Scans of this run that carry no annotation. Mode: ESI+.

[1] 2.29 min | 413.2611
59.0631 22
295.1952 483
301.1373 68
313.1956 63
313.2091 107
353.2434 20
355.2147 135
355.2260 27
355.2747 67
372.2180 55
413.2623 999

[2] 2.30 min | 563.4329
104.1091 149
105.1117 43
283.1898 77
301.2081 48
339.2462 91
342.3070 48
503.2517 125
504.2576 669
507.3091 29
546.3180 37
561.5404 53
563.4252 999

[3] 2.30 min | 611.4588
184.0726 78
280.2355 33
295.1941 340
313.2067 143
404.3687 32
506.3604 67
524.3712 999
551.4340 372
558.4655 34
569.4533 37
576.4755 121
594.4796 84

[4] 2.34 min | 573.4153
256.9662 33
368.3279 39
383.3212 91
384.3198 131
411.1763 43
411.3452 43
453.1863 999
471.1964 448
513.2067 197
513.3389 112
514.3138 80
537.4230 56
554.3369 57
573.4174 221

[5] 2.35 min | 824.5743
104.1070 20
465.2402 154
487.2806 146
524.3719 39
546.3529 643
562.3306 22
568.3333 56
617.2197 45
720.3114 55
824.5736 999

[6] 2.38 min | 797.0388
104.1093 46
184.0744 52
487.2801 156
506.3652 49
524.3701 697
544.5931 34
546.3525 999
797.0415 315

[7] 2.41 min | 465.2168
119.0878 46
167.0611 33
197.0736 47
205.1038 37
220.1251 420
222.1428 38
223.1517 194
225.0662 63
235.1486 827
237.1662 227
281.1039 75
313.1335 41
331.1468 999
344.0225 36

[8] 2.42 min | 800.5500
104.1108 61
471.3089 58
487.2739 161
488.2782 69
506.3782 45
524.3723 652
530.3771 172
531.3700 63
535.3575 77
546.3510 999
547.3545 190
720.3120 110
740.3051 85
800.5479 192

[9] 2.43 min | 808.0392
487.2808 255
546.3524 999
808.0308 234

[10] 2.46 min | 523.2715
59.0632 221
184.0715 57
235.1497 50
321.2133 35
331.1468 38
403.2138 867
421.2186 83
460.2240 28
463.1379 28
463.2231 297
481.2329 115
492.2893 27
505.4209 59
523.2746 999

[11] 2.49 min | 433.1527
120.0922 36
147.0203 84
175.0197 75
193.0406 51
244.9964 38
271.2082 40
279.1184 176
297.1246 42
321.0351 277
335.1802 214
377.0884 281
377.0997 86
416.2185 133
433.1545 999

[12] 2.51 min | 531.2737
119.0859 437
133.0672 145
161.0194 32
235.1415 35
277.1134 25
289.1578 26
307.1208 71
342.3126 70
397.2001 40
411.1835 41
471.2116 49
471.3065 76
472.3127 128
531.2745 999

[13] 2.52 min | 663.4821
321.2110 900
339.2220 288
381.2348 81
603.4659 999

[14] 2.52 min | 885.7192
321.2107 402
339.2221 104
603.4642 999
825.5084 38
885.7174 260

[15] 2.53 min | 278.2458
98.9761 160
158.0131 329
158.9995 30
176.0301 47
218.0328 61
278.2462 999

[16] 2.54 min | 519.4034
237.1432 10
239.1635 128
303.2306 43
328.2572 15
356.2835 24
358.2893 10
358.2973 10
358.3220 13
437.1887 11
459.0522 14
459.2291 29
466.3626 15
501.3998 36
519.4014 999

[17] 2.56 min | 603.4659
321.2101 919
323.2797 41
339.2224 234
603.4691 999

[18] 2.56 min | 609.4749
327.2292 999
328.2547 33
464.3867 40
489.2957 41
549.1858 32
549.3306 54
551.3914 135
567.2073 55
574.4283 33
574.4639 110
592.4480 34
592.4772 45
609.4767 277

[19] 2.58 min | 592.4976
279.2310 125
389.3382 93
403.3578 147
417.3821 49
425.3460 92
459.3431 40
461.3654 184
475.3867 60
521.4319 64
539.4404 140
557.4568 999
575.3298 33
575.4623 679

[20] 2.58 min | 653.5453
59.0634 102
123.0931 74
321.2037 31
371.2208 55
393.0768 45
525.1689 158
525.1797 39
580.2336 41
581.2211 41
581.2490 573
593.4752 84
611.4327 43
637.3035 999
653.5407 919

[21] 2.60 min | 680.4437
184.0728 233
309.2094 9
462.1395 15
495.4005 11
620.1674 49
622.3062 13
627.4642 13
639.3116 17
650.3140 9
650.3383 13
651.3058 13
659.2794 119
663.4189 39
680.4470 999

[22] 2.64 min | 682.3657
525.1744 14
562.2471 7
581.2415 102
622.1934 13
622.3232 20
637.2493 10
637.3078 136
637.3385 15
643.3153 8
644.3195 15
651.7947 10
652.3041 19
660.2747 10
682.3615 999

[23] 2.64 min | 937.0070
219.1754 185
581.2433 152
583.3874 561
637.3057 999
638.3069 139
654.3312 412
919.5776 75
919.5994 35

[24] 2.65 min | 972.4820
581.2432 148
637.3054 999
654.3324 317
972.4826 196

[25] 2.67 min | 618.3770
88.1132 272
119.0899 15
337.2325 31
338.2375 34
339.2534 60
531.2557 26
531.2817 49
559.1677 13
618.3798 999

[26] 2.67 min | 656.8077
525.1805 36
526.1829 48
527.1844 106
581.2415 156
582.2440 107
583.2481 407
637.3058 374
638.3074 33
639.3124 999
654.3323 53
656.8099 85

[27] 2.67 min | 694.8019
525.1683 78
579.5324 999
581.2429 294
634.4462 106
637.3023 536
654.3376 48
656.2856 155
677.3973 30
686.2889 179
694.8042 327

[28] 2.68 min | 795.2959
581.2421 41
637.3057 169
654.3328 78
735.2733 999
753.2836 304
795.2949 80

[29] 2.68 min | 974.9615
581.2429 128
637.3057 999
638.3088 121
639.3156 66
640.3136 44
654.3319 203
655.3420 30
659.2880 678
966.4472 55
974.9606 664

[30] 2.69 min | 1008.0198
88.1141 54
354.3440 36
369.2958 89
370.3018 49
581.2455 152
637.3036 999
638.3112 439
654.3295 299
655.3448 142
659.2803 121
724.4108 674
725.4147 362
1008.0209 161

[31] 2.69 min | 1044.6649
195.1223 156
391.2816 33
391.3415 523
408.3683 999
581.2404 31
637.3092 558
654.3309 277
974.4315 33
974.9322 106
975.9260 51
984.5226 117
1014.4614 34
1044.6715 59

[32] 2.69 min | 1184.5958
397.1992 51
531.2746 999
548.3004 119
637.3052 63
654.3290 30
1184.5984 448

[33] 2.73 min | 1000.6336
151.0965 380
347.3159 451
364.3421 999
637.3034 60
1000.6396 380

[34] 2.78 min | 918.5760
282.2798 84
531.2766 165
548.3063 37
581.2469 258
637.3048 999
918.5751 955

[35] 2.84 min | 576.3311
119.0857 329
133.0639 77
184.0679 40
263.1289 119
377.1042 31
397.2052 57
411.1798 75
462.3664 46
531.2717 999
532.2871 49
559.2591 63
559.2808 75
576.3323 665

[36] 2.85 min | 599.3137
69.0477 303
119.0856 240
133.0641 34
219.1782 44
263.1297 36
397.2048 271
531.2764 999
539.3376 77
599.3109 564

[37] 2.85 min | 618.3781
88.0772 30
88.1127 630
119.0856 25
531.2711 112
618.3765 999

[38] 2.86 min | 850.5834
119.0863 92
303.2892 70
320.3156 60
397.1990 100
411.1802 39
531.2741 999
548.2906 67
548.3126 59
569.2221 153
850.5911 56

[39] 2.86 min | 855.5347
325.2726 999
553.2542 952
751.3412 62
819.5279 65
855.5439 670

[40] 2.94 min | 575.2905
223.0522 46
271.2065 31
279.1151 86
321.0298 91
335.1765 161
377.0908 249
433.1527 999
433.3378 30
447.3470 65
531.2776 42
557.4585 158
575.2948 313

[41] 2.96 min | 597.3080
59.0621 105
403.3666 8
414.8807 10
455.1302 81
537.2717 30
537.3127 9
561.3889 9
597.3062 999

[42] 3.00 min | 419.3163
149.0210 999
230.1802 328
230.1984 48
256.9594 76
270.9433 52
307.1122 221
384.3232 579

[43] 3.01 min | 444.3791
59.0632 897
95.0868 34
381.3629 39
426.3893 54
444.3816 999

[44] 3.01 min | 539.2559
107.0481 22
131.0445 25
131.0857 50
159.0796 531
175.0134 129
175.0318 58
253.1220 104
312.9220 269
371.1055 84
483.1850 143
539.2576 999

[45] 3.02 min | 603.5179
59.0620 52
59.0698 13
73.0766 19
184.0670 15
305.2624 89
323.2787 269
379.0994 11
435.1652 210
439.2021 24
543.3531 118
543.3761 13
585.4915 109
603.5134 999

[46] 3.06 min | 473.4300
59.0622 61
88.0782 34
88.1124 999
473.4324 566

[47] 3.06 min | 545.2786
183.0440 165
229.0042 330
355.2816 121
356.2891 78
379.1036 132
383.3112 52
435.1700 999
545.2767 330

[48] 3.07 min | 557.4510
59.0618 269
223.0626 280
224.0612 175
282.0509 236
283.0594 276
287.0175 139
356.0742 282
357.0700 468
358.0667 150
372.1000 271
373.1000 698
374.0975 999
540.1671 163
540.2408 177

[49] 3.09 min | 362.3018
57.0719 84
127.1125 113
201.1484 613
253.2538 60
259.0056 50
259.9923 40
260.9617 40
278.9737 42
285.1542 32
327.2541 999
327.2878 249
345.1635 93
345.2560 41
345.2996 192

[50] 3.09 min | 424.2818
133.0833 107
133.0924 54
195.1234 66
222.1237 70
225.1524 71
237.1499 679
239.1463 601
266.1510 115
323.2314 481
341.2423 261
383.2531 415
407.3353 496
422.2681 145
424.2818 999

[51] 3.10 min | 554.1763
207.0328 46
223.0640 237
267.0018 139
281.0490 181
285.0122 57
297.0835 94
299.0612 44
355.0682 780
371.1031 999
419.1764 38
420.1858 99
519.1310 42
537.1456 110
554.1745 233

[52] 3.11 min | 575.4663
59.0631 48
161.1341 36
217.1925 32
279.2390 36
293.2301 134
386.3304 14
461.3699 123
477.4071 16
493.3484 16
521.4234 81
539.4398 133
557.4470 158
557.4651 160
575.4580 999

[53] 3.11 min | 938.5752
250.1843 53
307.1115 32
362.3071 35
391.2832 201
397.2066 61
408.3062 344
531.2761 999
553.2434 58
553.2643 87
938.5613 151

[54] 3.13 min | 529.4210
59.0639 999
119.0856 95
367.2848 111
375.2088 112
405.2198 175
423.2438 925
494.4167 258

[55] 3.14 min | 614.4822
207.1762 38
245.2276 165
253.2489 41
263.2373 398
281.2487 999
299.2578 497
317.2698 866
419.3506 49
437.3962 39
543.4897 90
561.4874 333
579.4965 788
597.5089 612
614.4805 110

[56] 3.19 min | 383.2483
323.2253 999
324.2269 37
341.2355 315
383.2519 305

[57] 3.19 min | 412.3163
275.2532 206
330.2448 72
351.3108 220
351.3252 38
352.3096 999
371.1914 47
377.3317 136
395.2950 49
412.3143 77

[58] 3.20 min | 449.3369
59.0639 217
104.9920 106
137.0212 32
307.2537 72
315.2261 110
367.2815 999
389.2574 364
407.2604 80

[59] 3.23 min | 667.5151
309.2102 164
323.2259 444
327.2235 49
341.2355 164
359.2443 16
383.2477 77
401.2634 22
607.4993 383
625.5137 47
665.3857 15
667.5182 999

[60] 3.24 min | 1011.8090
309.2124 35
635.4895 31
667.5181 999
685.5351 34
727.5410 121
951.7854 91
1011.8112 870

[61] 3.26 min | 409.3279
81.0191 177
149.0228 269
150.0281 160
221.1750 727
222.1787 999
249.1708 121
250.1784 787
251.1806 885
266.1719 137
267.1739 284
351.3112 497
363.3066 323
368.2871 118
392.2873 229

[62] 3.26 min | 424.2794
237.1492 105
266.1505 38
323.2263 999
341.2385 337
359.2468 34
364.2529 32
383.2468 174
401.2602 59
424.2818 236

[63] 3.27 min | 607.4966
323.2251 999
341.2365 410
607.4966 910

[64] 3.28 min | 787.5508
309.2077 161
327.2285 88
443.2722 462
443.3399 424
607.5167 90
635.4868 92
667.4994 326
667.5262 691
668.5182 173
727.3834 164
727.4119 99
727.4515 662
727.5135 148
787.5450 999

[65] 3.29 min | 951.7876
323.2250 80
341.2316 40
607.4955 257
667.5134 999
685.5311 66
891.7629 197
951.7950 249

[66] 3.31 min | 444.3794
59.0631 755
323.2260 34
324.2296 125
342.2402 40
384.2537 36
444.3774 999

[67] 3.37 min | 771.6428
173.1324 164
184.0756 102
228.1957 113
244.1874 195
381.2224 244
386.3207 196
413.2625 999
413.2867 102
461.3412 215
709.2502 133
711.3792 722
711.4846 333
711.5147 333
771.6512 139

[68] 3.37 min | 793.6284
219.1710 172
220.1656 172
221.1722 253
266.1742 189
391.2762 260
391.2857 581
408.2955 406
408.3109 999
629.4796 233
687.4028 243
733.4240 816
733.4485 680
749.4081 254
793.6343 457

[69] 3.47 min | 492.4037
102.1277 999
251.0449 56
307.1052 150
363.1786 265
411.0939 76
419.2383 155
432.2726 39
475.2965 382
475.3599 92

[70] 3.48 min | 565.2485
215.1390 21
223.0539 129
271.2055 12
279.1101 141
335.1664 64
335.1811 13
453.1212 134
505.3401 63
509.1774 304
509.1927 47
565.2433 999

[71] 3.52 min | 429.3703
59.0636 999
88.1132 120
429.3705 926

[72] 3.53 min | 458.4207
88.1140 999
332.9507 60
366.4010 47
398.2658 98
398.2936 162
416.3109 50
441.3058 52
458.4232 333

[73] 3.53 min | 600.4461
127.1120 122
133.0705 94
133.0831 94
177.0901 999
327.2607 639
383.3206 266
411.3467 858
415.2139 111
415.2498 360
439.3710 228
439.3985 171
532.2573 125
532.2784 188
547.5024 762

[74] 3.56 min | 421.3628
172.9437 210
214.9561 295
256.9633 592
256.9966 888
275.0161 779
300.9890 437
326.0410 485
338.9751 448
385.3537 247
386.3316 445
403.3511 775
404.2453 287
404.3436 455
421.3668 999

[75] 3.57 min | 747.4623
163.1105 68
177.0909 85
184.0735 93
219.1729 76
400.1494 148
438.2125 89
506.1930 497
544.2549 87
562.2545 500
600.3138 156
618.3196 999
674.3799 438
729.5204 191
730.4430 344

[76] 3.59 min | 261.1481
98.9757 999
99.9800 248
116.9903 81
140.0027 262
141.0009 43
158.9971 467
159.0353 142
159.9674 143
160.0003 353
160.0396 119
177.0111 188
201.0326 53
220.0588 56

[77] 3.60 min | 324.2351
69.0725 49
95.0819 10
101.0590 20
112.0764 181
123.1187 50
146.0625 194
263.9981 8
307.2507 35
324.2375 999

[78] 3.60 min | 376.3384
95.0844 151
133.0875 138
215.1310 82
256.9644 574
267.2692 384
274.9807 256
285.2818 95
299.1728 97
315.2946 249
316.0090 300
341.2351 128
341.3056 999
359.3182 519
376.3364 477

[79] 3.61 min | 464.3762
74.0985 340
165.0896 999
171.1369 148
179.1038 161
203.1996 86
341.0212 167
429.0802 437
429.1006 172
429.3638 261
429.3793 312
435.3297 110
447.0991 159
447.1125 159
464.3786 227

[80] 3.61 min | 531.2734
119.0863 480
133.0665 121
151.0758 25
235.1457 46
243.1006 54
263.1256 31
307.1227 26
397.2028 139
411.1833 129
417.3723 104
531.2699 999

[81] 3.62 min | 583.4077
197.1316 151
219.1768 120
413.2795 329
479.2639 236
565.4121 128
566.2488 999
566.2612 257

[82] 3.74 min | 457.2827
173.0410 87
285.1696 44
289.1031 67
323.2257 649
337.2334 97
337.2507 118
341.2341 228
345.1612 122
355.2539 87
397.2600 92
397.2881 236
401.2253 227
415.2764 60
457.2878 999

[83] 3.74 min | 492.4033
102.1282 999
325.2099 39
327.2455 34
363.1721 262
419.2370 120
475.3022 297
492.4089 283

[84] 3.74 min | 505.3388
59.0621 143
59.0716 25
150.0199 39
327.2480 39
328.2816 19
338.2277 39
447.3849 44
505.3421 999

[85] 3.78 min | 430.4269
57.0704 48
81.0663 67
109.1061 109
149.1311 67
153.1676 49
163.1426 51
167.1385 64
185.1580 95
241.2112 46
281.2441 200
283.2611 100
377.3704 397
395.3843 999
430.4252 247

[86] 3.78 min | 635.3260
163.1089 60
219.1780 68
223.0494 20
361.0773 20
361.1001 68
381.0179 13
417.1657 35
467.1418 89
523.1989 215
579.2585 324
635.3256 999

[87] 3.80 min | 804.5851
177.0914 98
413.2648 914
414.2683 999
786.5402 51

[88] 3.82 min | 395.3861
59.0632 838
60.0646 45
81.0708 81
137.1313 60
151.0220 76
151.1480 29
191.1811 43
274.9424 39
319.2972 42
336.3293 194
353.9417 73
377.3829 151
378.3198 35
395.3832 999

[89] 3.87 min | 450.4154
59.0627 999
60.0634 79
341.0498 65
347.3177 64
415.3545 172
433.3758 114

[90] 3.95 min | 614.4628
88.1131 14
133.0650 28
177.0904 349
245.2260 12
263.2350 19
281.2464 52
299.2615 19
317.2698 37
415.2326 79
555.1708 23
555.3406 13
579.5017 32
597.5086 44
614.4620 999

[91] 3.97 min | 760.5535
133.0701 11
177.0902 109
184.0707 77
219.1719 22
370.2999 11
370.3691 19
413.2672 24
449.3485 16
525.2835 13
547.3116 22
631.3145 19
700.2311 11
742.5341 221
760.5545 999

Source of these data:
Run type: pooled QC
Method: positive mode
Study: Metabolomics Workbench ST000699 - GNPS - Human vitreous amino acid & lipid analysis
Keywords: Metabolomics Workbench, ST000699, MS analysis
